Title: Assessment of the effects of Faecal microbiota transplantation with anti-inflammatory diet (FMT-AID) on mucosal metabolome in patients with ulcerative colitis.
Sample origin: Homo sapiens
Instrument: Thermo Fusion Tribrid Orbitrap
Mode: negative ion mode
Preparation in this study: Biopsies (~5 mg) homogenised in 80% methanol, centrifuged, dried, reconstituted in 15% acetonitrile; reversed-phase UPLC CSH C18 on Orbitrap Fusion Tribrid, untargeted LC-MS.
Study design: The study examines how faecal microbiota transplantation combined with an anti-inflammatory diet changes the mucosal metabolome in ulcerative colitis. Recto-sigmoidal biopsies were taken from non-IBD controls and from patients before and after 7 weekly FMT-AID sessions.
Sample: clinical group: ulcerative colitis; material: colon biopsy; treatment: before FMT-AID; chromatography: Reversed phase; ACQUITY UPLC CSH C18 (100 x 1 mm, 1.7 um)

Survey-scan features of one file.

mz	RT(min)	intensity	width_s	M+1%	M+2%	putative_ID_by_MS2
91.0035	0.08	5.2e6	11	-	-
75.0086	0.23	7.6e5	9	-	-
91.0035	0.32	5.2e6	14	-	-
117.9285	0.41	2.1e5	23	-	-
100.9334	0.41	1.9e5	20	-	-
116.9284	0.44	1.8e6	21	-	-
115.9205	0.44	2.1e5	20	-	-
144.9233	0.44	1.8e5	20	-	-
91.0035	0.47	4.9e6	23	-	-
288.9366	0.49	8.9e5	7	10	-
130.9835	0.49	6.8e5	9	12	14
275.9062	0.49	2.6e5	7	-	-
230.9090	0.49	1.4e5	7	-	-
158.9785	0.52	6.6e6	9	11	14
272.9591	0.52	5.1e6	5	-	-
174.9560	0.52	1.2e6	21	-	-
275.9568	0.52	1.5e5	5	-	-
132.9233	0.52	1.5e5	9	-	-
128.9590	0.52	1.3e5	7	-	-
226.9660	0.55	2.3e6	7	3	14
378.9148	0.55	9.2e5	5	-	-
294.9535	0.55	9.2e5	7	-	-
394.8886	0.55	5.7e5	5	-	-
362.9409	0.55	5.6e5	9	-	-
227.9668	0.55	2.7e5	7	16	-
326.9009	0.55	2.1e5	5	-	-
424.9077	0.55	1.3e5	5	-	-
112.9855	0.58	1.2e7	9	2	1
264.9345	0.58	2.6e6	7	-	-
280.9085	0.58	2.0e6	5	-	-
248.9606	0.58	1.8e6	7	-	-
180.9730	0.58	1.3e6	7	-	-
142.9961	0.58	1.6e5	7	-	-
128.9594	0.61	5.8e6	7	-	-
130.9575	0.61	4.2e5	5	-	-
257.0657	0.61	3.5e5	9	-	-
366.8679	0.61	2.3e5	5	-	-
298.8805	0.61	1.4e5	5	-	-
225.0616	0.64	1.0e7	9	8	-
154.0621	0.64	3.0e6	7	6	-
173.1043	0.64	1.8e6	5	-	-	C6H13N4O2-
284.0988	0.64	1.4e6	5	-	-
124.0072	0.67	1.3e7	7	2	4	C2H7NO3S [M-H]-
145.0618	0.67	1.1e7	7	8	-
140.0117	0.67	4.0e6	7	-	-
228.0643	0.67	2.4e6	7	6	-	C6H15NO6P-
131.0461	0.67	2.2e6	7	-	-
214.0486	0.67	1.8e6	9	-	-
298.1144	0.67	1.5e6	5	-	-
325.1253	0.67	1.4e6	5	-	-
168.0430	0.67	7.7e5	7	-	-	C4H11NO4P-
239.0166	0.67	7.1e5	7	-	-
320.0753	0.67	5.5e5	7	-	-
127.0511	0.67	4.7e5	5	-	-
323.0780	0.67	4.6e5	5	-	-
74.0245	0.67	4.5e5	7	-	-
304.0709	0.67	3.5e5	5	-	-
113.0355	0.67	2.0e5	7	-	-
114.0195	0.67	1.6e5	9	-	-
146.0457	0.70	9.4e7	5	5	1	C5H8NO4-
132.0301	0.70	1.7e7	7	4	-	C4H7NO4 [M-H]-
218.0312	0.70	1.6e7	5	-	-
219.0276	0.70	1.4e7	5	-	-
262.0382	0.70	1.2e7	5	-	-
263.0346	0.70	8.2e6	5	-	-
261.0419	0.70	7.3e6	5	-	-
128.0352	0.70	5.2e6	7	-	-
105.0170	0.70	4.7e6	7	3	12
293.0665	0.70	3.7e6	5	-	-
177.0190	0.70	3.6e6	5	-	-
306.0451	0.70	3.1e6	5	-	-
174.0241	0.70	2.8e6	7	20	87
175.0205	0.70	2.6e6	5	-	-
102.0559	0.70	2.6e6	5	-	-
260.0455	0.70	2.4e6	5	-	-
104.0207	0.70	2.3e6	7	-	-
305.0488	0.70	2.3e6	5	-	-
216.0381	0.70	2.0e6	5	-	-
336.0771	0.70	1.9e6	7	-	-
307.0415	0.70	1.9e6	5	-	-
205.0513	0.70	1.8e6	9	6	-
179.0560	0.70	1.7e6	11	6	-
232.0613	0.70	1.3e6	7	-	-
172.0422	0.70	1.2e6	5	-	-
380.0841	0.70	1.0e6	5	-	-
150.0261	0.70	1.0e6	5	-	-
173.0277	0.70	1.0e6	7	-	-
304.0524	0.70	8.7e5	5	-	-
202.0788	0.70	8.2e5	9	19	-
249.0212	0.70	7.7e5	7	-	-
144.0473	0.70	7.4e5	9	-	-
249.0585	0.70	7.3e5	7	-	-
335.0808	0.70	6.4e5	5	-	-
291.0737	0.70	5.9e5	5	-	-
319.0621	0.70	5.2e5	7	-	-
259.0600	0.70	4.9e5	5	-	-
192.0347	0.70	4.2e5	5	-	-
131.0825	0.70	4.0e5	9	-	-
302.1011	0.70	3.9e5	7	-	-
131.0135	0.70	3.9e5	5	-	-
147.0427	0.70	3.6e5	5	-	-
362.0726	0.70	3.3e5	7	-	-
363.0694	0.70	2.8e5	7	-	-
130.0171	0.70	2.7e5	5	-	-
235.0453	0.70	2.7e5	5	-	-
115.0035	0.70	2.6e5	7	-	-
149.0240	0.70	2.6e5	5	-	-
189.0190	0.70	2.3e5	5	-	-
113.0243	0.70	2.3e5	9	-	-
231.0479	0.70	2.2e5	5	-	-
103.0243	0.70	2.2e5	5	-	-
279.0520	0.70	2.1e5	7	-	-
299.1041	0.70	2.0e5	9	-	-
188.0227	0.70	1.6e5	7	-	-
119.0348	0.70	1.6e5	11	-	-
143.0350	0.70	1.6e5	9	-	-
349.0558	0.70	1.5e5	9	-	-
353.0913	0.70	1.4e5	5	-	-
173.5379	0.70	1.3e5	7	-	-
96.9694	0.73	5.9e6	5	-	-	H2O4P-
140.9765	0.73	1.8e6	9	-	-
174.0883	0.73	1.5e6	7	6	-
254.9870	0.73	1.5e6	7	-	-
166.9729	0.73	1.2e6	7	-	-
285.0190	0.73	9.5e5	7	-	-
289.1155	0.73	9.1e5	7	-	-
160.9354	0.73	5.8e5	9	-	-
272.0654	0.73	5.4e5	7	-	-
241.0293	0.73	5.1e5	5	-	-
318.0655	0.73	5.1e5	7	-	-
237.9888	0.73	4.6e5	7	-	-
280.0358	0.73	4.1e5	7	-	-
248.0616	0.73	4.0e5	7	-	-
221.9843	0.73	3.9e5	7	-	-
139.9801	0.73	3.8e5	7	-	-
124.9815	0.73	3.4e5	7	-	-
243.0389	0.73	3.2e5	7	-	-
263.0557	0.73	2.9e5	5	-	-
262.0596	0.73	2.7e5	5	-	-
122.9659	0.73	2.7e5	5	-	-
317.0687	0.73	2.1e5	7	-	-
101.0243	0.73	1.8e5	16	-	-
361.0760	0.73	1.6e5	7	-	-
191.0362	0.73	1.6e5	9	-	-
159.9390	0.73	1.4e5	9	-	-
215.0328	0.76	5.9e6	7	-	-	C5H12O7P-
217.0300	0.76	1.9e6	7	12	-
244.0229	0.76	1.7e6	7	-	-	C5H11NO8P-
165.0404	0.76	1.5e6	9	5	-	C5H9O6-
140.9938	0.76	1.5e6	7	15	31
195.0510	0.76	1.1e6	9	-	-
277.0331	0.76	1.1e6	9	-	-	C6H14O10P-
204.0544	0.76	1.0e6	9	-	-
139.9974	0.76	6.7e5	7	-	-
445.0533	0.76	3.8e5	7	-	-
193.0354	0.76	3.8e5	11	-	-
161.0443	0.76	3.0e5	11	-	-
217.0163	0.76	2.7e5	7	-	-
175.0419	0.76	2.4e5	5	-	-
387.0925	0.76	2.1e5	7	-	-
247.0573	0.76	2.0e5	7	-	-
387.1145	0.76	1.8e5	9	-	-
275.0544	0.76	1.6e5	9	-	-
161.0258	0.76	1.6e5	9	-	-
323.0408	0.76	1.6e5	7	-	-
233.0780	0.76	1.5e5	9	-	-
230.0072	0.76	1.5e5	9	-	-
249.0403	0.76	1.5e5	5	-	-
256.0595	0.79	1.8e6	9	-	-	C8H15ClNO6-
135.0298	0.79	1.7e6	7	4	-
185.0222	0.79	9.4e5	7	-	-
88.0402	0.79	8.5e5	11	-	-
258.0565	0.79	6.2e5	7	-	-
377.0857	0.79	5.3e5	9	-	-
203.0674	0.79	4.5e5	7	-	-
439.0860	0.79	3.8e5	9	-	-
260.0889	0.79	3.3e5	7	-	-
187.0193	0.79	3.1e5	7	-	-
379.0824	0.79	1.8e5	5	-	-
290.0996	0.79	1.5e5	5	-	-
220.9430	0.79	1.4e5	14	-	-
266.0883	0.79	1.4e5	7	-	-
197.8080	0.82	7.9e6	5	2	48
195.8111	0.82	6.2e6	5	-	-
91.0035	0.82	3.4e6	7	-	-
80.9746	0.82	2.3e6	11	-	-
201.8020	0.82	8.0e5	5	-	-
160.8420	0.82	5.7e5	7	-	-
318.0597	0.82	5.7e5	9	-	-
162.8391	0.82	5.5e5	7	-	-
193.8157	0.82	3.9e5	5	-	-
267.0723	0.82	3.4e5	10	-	-
368.0593	0.82	2.3e5	7	-	-
164.8361	0.82	1.6e5	7	-	-
423.9931	0.82	1.5e5	7	-	-
196.8114	0.82	1.4e5	5	-	-
233.0069	0.82	1.3e5	9	-	-
171.0430	0.85	5.0e6	7	5	34
132.9462	0.85	2.1e6	9	-	-
425.0809	0.85	1.7e6	5	12	7
